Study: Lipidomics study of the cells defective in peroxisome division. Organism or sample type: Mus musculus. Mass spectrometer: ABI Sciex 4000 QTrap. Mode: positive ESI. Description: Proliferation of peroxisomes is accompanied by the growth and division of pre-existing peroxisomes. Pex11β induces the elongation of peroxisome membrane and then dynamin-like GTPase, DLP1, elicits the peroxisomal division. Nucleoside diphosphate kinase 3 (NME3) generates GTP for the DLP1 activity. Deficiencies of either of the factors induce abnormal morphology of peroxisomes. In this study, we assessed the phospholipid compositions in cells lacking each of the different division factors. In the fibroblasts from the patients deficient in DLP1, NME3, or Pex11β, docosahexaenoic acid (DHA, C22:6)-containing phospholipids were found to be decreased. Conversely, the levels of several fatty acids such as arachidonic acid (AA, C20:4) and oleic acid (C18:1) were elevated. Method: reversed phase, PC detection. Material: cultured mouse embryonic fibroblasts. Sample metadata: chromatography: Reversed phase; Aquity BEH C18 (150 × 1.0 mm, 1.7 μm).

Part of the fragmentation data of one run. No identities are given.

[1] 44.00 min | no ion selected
mz int
732.8 550
782.4 750
782.6 650
783.0 700
806.3 600
806.8 650
832.7 1000
832.9 900
833.1 750
833.8 650

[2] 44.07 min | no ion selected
mz int
706.7 846
707.6 1000
732.6 846
732.6 923
744.7 846
782.4 846
782.7 923
782.9 1000
832.5 846
832.7 769

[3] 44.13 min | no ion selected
mz int
706.1 394
706.4 727
706.7 1000
707.1 455
732.2 394
732.5 485
732.8 636
733.0 515
733.8 394
782.9 424

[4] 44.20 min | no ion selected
mz int
706.6 1000
706.9 857
707.2 468
707.4 299
707.5 455
707.9 416
732.3 247
732.7 520
733.2 208
733.9 286

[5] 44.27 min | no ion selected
mz int
706.7 1000
707.2 521
707.5 382
707.7 417
707.9 361
732.3 368
732.7 597
732.9 556
733.5 250
733.8 250

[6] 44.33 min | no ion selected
mz int
706.7 1000
707.7 419
708.4 126
732.5 588
732.9 653
733.5 311
734.0 238
782.5 94
782.9 116
808.9 94

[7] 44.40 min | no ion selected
mz int
706.7 1000
707.4 427
707.8 357
732.7 687
733.6 289
733.9 274
734.5 134
758.9 107
782.7 148
783.1 138

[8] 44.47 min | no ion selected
mz int
706.6 941
707.0 923
707.3 441
707.8 480
732.7 1000
733.7 445
758.6 177
758.9 217
782.6 207
782.9 207

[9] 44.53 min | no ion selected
mz int
706.7 674
707.3 302
707.8 302
732.5 932
733.0 1000
733.8 479
758.5 217
758.9 248
782.5 172
782.9 208

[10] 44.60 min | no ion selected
mz int
706.7 420
707.5 159
707.8 162
732.8 1000
733.5 435
733.9 468
758.5 248
758.9 281
782.4 157
782.8 188

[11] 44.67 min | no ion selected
mz int
706.7 257
732.7 1000
733.6 425
733.9 436
758.4 216
758.8 327
759.7 182
782.7 187
808.6 133
809.0 132

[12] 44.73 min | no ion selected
mz int
706.5 160
706.9 168
732.8 1000
733.9 455
758.8 440
759.5 204
759.9 182
782.8 156
808.5 162
808.7 199
